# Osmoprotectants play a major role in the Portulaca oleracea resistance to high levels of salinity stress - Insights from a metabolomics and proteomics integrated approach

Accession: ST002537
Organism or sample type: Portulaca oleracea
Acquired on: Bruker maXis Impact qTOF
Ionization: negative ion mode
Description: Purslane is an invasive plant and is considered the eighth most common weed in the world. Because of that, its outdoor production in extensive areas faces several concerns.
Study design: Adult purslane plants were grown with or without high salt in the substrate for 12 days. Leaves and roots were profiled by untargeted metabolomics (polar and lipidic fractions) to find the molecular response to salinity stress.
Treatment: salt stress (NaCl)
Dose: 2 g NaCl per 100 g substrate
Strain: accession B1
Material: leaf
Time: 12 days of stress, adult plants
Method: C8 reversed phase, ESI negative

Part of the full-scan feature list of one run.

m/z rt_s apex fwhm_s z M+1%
485.6 504 9.0e2 3 - -
433.2 504 7.6e2 3 - -
433.2 506 7.6e2 3 - -
500.6 506 6.8e3 4 1 22
1002.3 506 4.4e3 3 1 35
501.1 507 3.4e3 4 - -
403.2 512 6.1e2 2 - -
399.2 512 1.2e3 3 - -
385.1 515 1.1e3 4 - -
521.2 515 9.8e2 3 - -
500.6 516 1.6e3 3 - -
449.2 516 2.1e3 4 - -
363.1 517 1.5e3 4 - -
596.7 518 8.5e2 3 - -
401.2 520 5.6e3 3 1 21
385.1 520 7.2e2 2 - -
840.2 522 3.3e3 4 1 45
463.2 523 9.3e2 2 - -
591.2 524 8.0e2 3 - -
361.1 524 6.4e2 3 - -
581.7 526 1.8e3 3 - -
582.2 527 9.9e2 3 - -
870.2 528 1.6e3 3 - -
502.3 529 8.2e2 3 - -
399.2 531 7.8e4 3 1 16
467.2 531 1.9e3 4 - -
405.2 531 1.0e3 4 - -
799.3 531 2.9e3 3 1 37
219.1 531 6.2e2 1 - -
521.2 536 2.3e3 4 1 36
356.2 537 1.5e3 4 - -
603.7 538 1.0e3 3 - -
291.1 539 8.9e2 3 - -
377.1 540 1.4e3 4 - -
502.3 541 1.1e3 4 - -
193.1 543 1.9e3 5 - -
309.1 543 1.1e3 10 - -
373.2 543 9.6e2 4 - -
429.2 547 1.9e3 5 - -
588.7 547 2.5e3 4 - -
589.2 547 1.5e3 4 - -
354.2 550 1.1e4 4 - -
355.2 551 1.8e3 4 - -
373.1 551 2.6e3 4 1 30
502.3 553 1.1e3 3 - -
727.3 560 8.1e2 3 - -
588.7 560 6.5e2 3 - -
491.2 567 1.2e3 4 - -
577.2 567 1.2e3 4 - -
431.2 574 5.2e3 4 1 23
729.3 577 1.0e3 2 - -
187.1 578 1.0e3 5 - -
259.1 579 7.3e2 4 - -
340.2 583 9.7e2 3 - -
459.3 591 1.7e3 4 - -
221.1 591 1.4e3 4 - -
469.2 594 8.2e2 2 - -
340.2 594 1.1e3 5 - -
373.2 597 1.2e3 5 - -
691.3 598 1.3e3 4 - -
338.2 600 5.6e3 5 1 23
338.2 609 2.6e3 5 - -
163.1 615 1.5e3 4 - -
561.2 618 1.8e3 5 - -
235.9 628 6.1e2 5 - -
175.0 628 7.5e2 3 - -
486.3 635 1.0e4 4 1 25
235.9 639 5.8e2 2 - -
175.0 656 7.0e2 5 - -
235.9 656 6.1e2 4 - -
297.2 660 7.2e2 2 - -
575.2 660 3.6e3 4 1 48
116.9 661 9.0e2 17 - -
235.9 670 7.8e2 4 - -
441.3 670 1.2e3 5 - -
575.2 676 1.4e3 5 - -
357.2 677 2.2e3 4 - -
425.2 677 5.3e2 3 - -
315.2 677 9.1e2 5 - -
393.2 678 8.8e2 6 - -
235.9 682 5.7e2 4 - -
175.0 685 6.2e2 5 - -
325.2 687 6.2e2 4 - -
338.2 689 1.4e3 5 - -
235.9 689 9.5e2 17 - -
242.2 696 3.8e3 4 - -
325.2 698 9.6e2 6 - -
175.0 701 6.0e2 3 - -
190.9 702 6.1e2 3 - -
146.9 717 5.8e2 2 - -
175.0 718 5.7e2 3 - -
235.9 719 9.0e2 38 - -
190.9 726 6.0e2 4 - -
175.0 727 6.8e2 14 - -
146.9 740 6.6e2 1 - -
441.2 743 1.1e3 4 - -
175.0 743 7.0e2 6 - -
297.2 744 1.8e3 26 - -
175.0 745 5.7e2 2 - -
146.9 748 7.0e2 2 - -
115.9 749 5.5e2 3 - -
235.9 752 6.4e2 5 - -
190.9 758 8.8e2 20 - -
175.0 762 7.9e2 11 - -
339.2 767 6.5e2 2 - -
175.0 769 7.4e2 11 - -
144.9 770 5.6e2 3 - -
235.9 770 6.4e2 4 - -
175.0 781 7.0e2 6 - -
190.9 783 8.0e2 14 - -
146.9 784 7.2e2 7 - -
175.0 789 6.2e2 4 - -
190.9 790 6.6e2 11 - -
321.1 795 3.5e4 4 1 14
277.1 795 5.7e3 5 1 25
389.1 795 2.3e3 4 - -
421.1 795 9.3e2 4 - -
175.0 796 6.6e2 2 - -
461.1 796 5.9e2 3 - -
297.2 802 7.8e2 7 - -
190.9 802 6.5e2 3 - -
190.9 806 5.7e2 2 - -
297.2 812 7.0e2 6 - -
309.2 813 1.0e3 18 - -
175.0 814 5.4e2 2 - -
321.1 818 2.9e4 4 1 14
389.1 818 1.9e3 5 - -
249.1 818 7.1e2 2 - -
149.0 818 7.9e2 2 - -
277.1 819 1.4e3 6 - -
192.9 823 5.7e2 4 - -
297.2 824 7.2e2 7 - -
297.2 830 7.2e2 10 - -
114.9 831 6.8e2 3 - -
192.9 835 5.5e2 3 - -
311.2 837 2.0e4 26 1 16
313.2 839 1.1e3 27 - -
90.9 841 7.0e2 18 - -
192.9 846 7.7e2 14 - -
379.2 847 1.1e3 24 - -
114.9 851 5.8e2 9 - -
389.1 852 1.2e3 9 - -
216.9 852 5.6e2 2 - -
323.1 853 3.6e3 3 - -
277.1 854 7.5e4 5 1 11
115.9 854 4.9e3 18 - -
665.3 854 2.7e3 4 1 36
427.1 854 7.8e2 8 - -
321.1 854 2.4e5 5 1 14
421.1 854 8.3e3 5 1 23
121.0 855 1.0e3 7 - -
462.1 855 7.8e2 5 - -
491.0 855 7.8e2 5 - -
411.1 855 1.6e3 9 - -
461.1 855 1.4e3 9 - -
115.9 860 5.3e3 6 - -
216.9 862 6.6e2 4 - -
114.9 864 7.9e2 12 - -
118.9 868 5.5e2 3 - -
313.2 868 7.7e2 10 - -
146.9 871 8.2e2 14 - -
216.9 871 5.8e2 3 - -
311.2 872 1.2e4 22 - -
192.9 872 1.2e3 39 - -
132.9 873 7.9e2 9 - -
339.2 874 4.7e3 17 - -
114.9 874 7.1e2 6 - -
379.2 876 9.4e2 27 - -
90.9 877 1.1e3 45 - -
326.2 879 5.6e2 3 - -
433.3 880 7.1e2 2 - -
359.1 881 6.9e2 2 - -
291.2 882 2.8e3 6 - -
184.9 882 6.1e2 6 - -
256.8 888 6.0e2 4 - -
379.2 889 7.5e2 3 - -
339.2 891 6.8e3 21 - -
118.9 891 6.8e2 3 - -
407.2 895 7.2e2 10 - -
277.1 895 2.9e3 5 - -
117.9 897 2.3e3 84 - -
118.9 898 7.5e2 2 - -
146.9 898 7.4e2 20 - -
216.9 899 6.0e2 5 - -
306.2 899 4.6e3 7 - -
192.9 900 7.9e2 11 - -
261.2 901 7.8e2 2 - -
305.2 901 3.0e4 7 - -
373.2 901 4.8e3 8 1 26
445.1 901 1.0e3 8 - -
307.2 901 1.0e3 4 - -
100.9 902 8.1e2 2 - -
84.0 902 7.2e2 3 - -
100.9 904 8.1e2 3 - -
256.8 906 8.7e2 7 - -
90.9 906 6.9e2 5 - -
184.9 907 8.0e2 35 - -
84.0 910 7.3e2 3 - -
339.2 910 7.3e3 15 - -
256.8 912 5.6e2 2 - -
319.2 915 2.7e3 6 - -
299.3 915 1.0e3 7 - -
216.9 918 5.2e2 2 - -
118.9 921 1.1e3 31 - -
114.9 921 1.2e3 79 - -
341.2 922 6.8e2 3 - -
116.9 927 2.0e4 99 - -
434.3 928 6.1e2 4 - -
340.2 931 1.9e3 88 - -
212.9 931 7.6e2 6 - -
160.9 932 6.6e2 5 - -
265.1 933 6.8e2 3 - -
132.9 933 2.6e3 53 - -
144.9 934 7.4e3 20 - -
100.9 935 2.2e3 5 - -
434.3 935 5.0e2 4 - -
160.9 937 8.2e2 11 - -
312.8 937 9.1e2 26 - -
265.1 937 5.8e2 4 - -
379.2 937 6.7e2 6 - -
113.0 939 6.4e3 33 - -
113.9 939 1.8e3 58 - -
115.9 941 4.3e4 68 - -
200.9 941 7.8e2 14 - -
339.2 941 8.4e3 101 - -
144.9 941 7.7e3 52 - -
265.1 941 6.8e2 3 - -
341.2 942 6.8e2 2 - -
99.9 945 9.2e3 69 - -
434.3 946 7.0e2 6 - -
145.9 947 1.1e3 48 - -
305.2 947 5.2e2 3 - -
212.9 948 9.0e2 16 - -
265.1 948 7.0e2 8 - -
455.3 948 1.1e3 4 - -
409.2 948 1.0e3 4 - -
160.9 952 8.6e2 5 - -
121.0 952 6.7e2 18 - -
157.0 952 7.7e2 4 - -
305.2 953 8.0e2 5 - -
459.3 953 7.6e2 4 - -
379.2 954 7.1e2 12 - -
121.0 954 6.7e2 18 - -
165.0 955 1.2e3 74 - -
312.8 955 5.6e2 3 - -
316.9 956 6.0e2 3 - -
265.1 957 7.5e2 3 - -
434.3 957 6.4e2 7 - -
103.0 958 8.2e2 13 - -
212.9 958 6.3e2 9 - -
397.2 960 1.0e3 18 - -
379.2 961 7.6e2 6 - -
434.3 962 7.0e2 3 - -
212.9 963 6.1e2 3 - -
421.2 966 2.2e3 17 - -
294.2 968 9.6e2 21 - -
361.2 968 6.9e2 9 - -
293.2 969 5.3e3 19 - -
422.2 970 6.5e2 5 - -
103.0 971 6.5e2 4 - -
121.0 971 6.8e2 16 - -
160.9 974 6.0e2 9 - -
103.0 975 6.6e2 4 - -
341.2 975 6.3e2 4 - -
323.2 976 1.3e3 13 - -
265.1 977 7.6e2 18 - -
121.0 978 9.4e2 15 - -
316.9 980 6.4e2 7 - -
157.0 981 6.8e2 6 - -
325.2 982 1.0e4 22 - -
265.1 982 8.4e2 7 - -
434.3 985 5.0e2 2 - -
100.9 985 9.0e2 7 - -
157.0 988 6.2e2 3 - -
89.0 989 3.0e3 94 - -
181.0 989 1.3e3 25 - -
379.2 989 8.6e2 25 - -
407.2 990 1.2e3 72 - -
265.1 990 7.6e2 4 - -
103.0 990 6.5e2 4 - -
316.9 990 6.4e2 7 - -
212.9 991 6.1e2 2 - -
84.0 996 1.2e3 24 - -
121.0 996 1.0e3 6 - -
322.1 997 1.1e3 87 - -
117.9 998 1.0e3 4 - -
379.2 1000 6.6e2 4 - -
506.3 1002 7.7e2 4 - -
491.2 1002 8.7e2 8 - -
433.3 1003 7.0e4 7 1 20
501.2 1004 8.9e3 9 1 27
517.2 1004 1.9e3 7 1 37
569.2 1004 1.3e3 9 - -
121.0 1006 7.7e2 4 - -
327.2 1006 2.0e3 21 - -
379.2 1008 8.4e2 3 - -
383.1 1008 6.0e2 5 - -
325.2 1009 3.5e4 23 - -
326.2 1011 5.6e3 26 - -
403.3 1012 7.3e2 3 - -
297.2 1013 2.1e3 60 - -
157.0 1014 8.5e2 7 - -
394.2 1015 1.1e3 22 - -
100.9 1015 8.4e2 11 - -
393.2 1016 5.1e3 16 - -
379.2 1016 1.1e3 13 - -
212.9 1017 6.4e2 2 - -
461.2 1017 8.8e2 7 - -
520.9 1017 7.6e2 2 - -
452.9 1018 1.1e3 5 - -
316.9 1019 5.8e3 5 - -
384.9 1019 2.4e3 5 - -
536.9 1019 6.0e2 4 - -
249.0 1019 8.1e3 8 - -
113.0 1019 1.9e4 12 - -
306.9 1019 7.0e2 4 - -
400.9 1020 2.2e3 4 - -
468.9 1020 1.2e3 8 - -
157.0 1020 7.6e2 8 - -
145.9 1021 5.8e2 2 - -
181.0 1021 3.6e3 11 - -
113.9 1021 6.8e2 3 - -
264.9 1022 4.4e3 6 - -
332.9 1022 3.7e3 7 - -
484.9 1022 1.2e3 7 - -
348.9 1022 2.0e3 6 - -
103.0 1022 1.3e3 13 - -
432.9 1022 1.1e3 5 - -
364.9 1023 1.1e3 5 - -
280.9 1023 1.8e3 5 - -
297.1 1023 1.2e3 2 - -
500.8 1023 8.5e2 5 - -
238.9 1023 7.8e2 6 - -
160.9 1023 6.3e2 2 - -
416.9 1023 1.8e3 5 - -
129.0 1024 3.0e3 7 - -
196.9 1024 1.6e3 6 - -
130.0 1026 1.7e3 12 - -
409.1 1026 1.3e3 6 - -
311.2 1026 6.1e3 3 1 18
297.1 1026 3.2e3 2 - -
333.1 1026 1.8e3 2 - -
84.0 1026 8.3e2 3 - -
325.2 1027 3.4e4 3 1 15
265.1 1027 1.4e4 3 1 12
339.2 1027 5.1e3 3 1 21
277.1 1027 7.0e2 2 - -
231.9 1027 1.9e3 1 - -
134.9 1027 1.3e3 6 - -
132.9 1027 1.2e3 5 - -
187.9 1027 9.9e2 5 - -
342.9 1028 5.0e3 2 - -
90.9 1028 2.3e3 2 - -
344.9 1028 1.8e3 2 - -
323.9 1028 1.7e3 1 - -
194.9 1028 1.7e3 3 - -
146.9 1028 1.6e3 2 - -
182.9 1028 1.2e3 12 - -
322.9 1028 1.1e3 2 - -
340.9 1028 8.3e3 2 1 9
192.9 1028 4.4e3 2 - -
488.8 1028 1.1e3 1 - -
175.0 1028 1.6e3 3 - -
338.9 1028 1.4e3 3 - -
189.9 1028 1.1e3 2 - -
179.0 1029 7.8e2 3 - -
172.9 1033 8.9e2 3 - -
326.8 1033 1.1e3 8 - -
170.9 1034 1.3e3 5 - -
136.9 1034 7.1e2 5 - -
197.9 1034 8.9e2 3 - -
328.8 1034 7.5e2 6 - -
317.9 1035 5.8e2 4 - -
102.9 1035 1.7e3 9 - -
336.9 1036 2.4e3 8 - -
498.8 1036 7.5e2 4 - -
453.8 1036 7.4e2 3 - -
190.9 1037 5.6e3 10 - -
146.9 1037 2.6e3 35 - -
171.9 1037 9.8e2 5 - -
352.9 1038 1.1e3 6 - -
172.9 1039 1.2e3 3 - -
170.9 1039 1.2e3 4 - -
162.8 1040 1.6e3 2 - -
197.8 1040 1.6e3 3 - -
157.9 1040 1.5e3 3 - -
207.9 1040 1.1e3 7 - -
205.8 1040 9.6e2 2 - -
160.8 1040 1.8e3 2 - -
159.9 1040 9.5e2 2 - -
125.9 1040 1.1e3 3 - -
161.8 1040 8.3e2 1 - -
136.9 1041 6.6e2 2 - -
498.8 1043 6.2e2 2 - -
115.9 1043 2.3e3 3 - -
144.9 1043 2.0e3 3 - -
116.9 1044 6.7e3 5 1 9
99.9 1044 1.1e3 3 - -
225.9 1045 8.6e2 7 - -
469.8 1045 1.2e3 22 - -
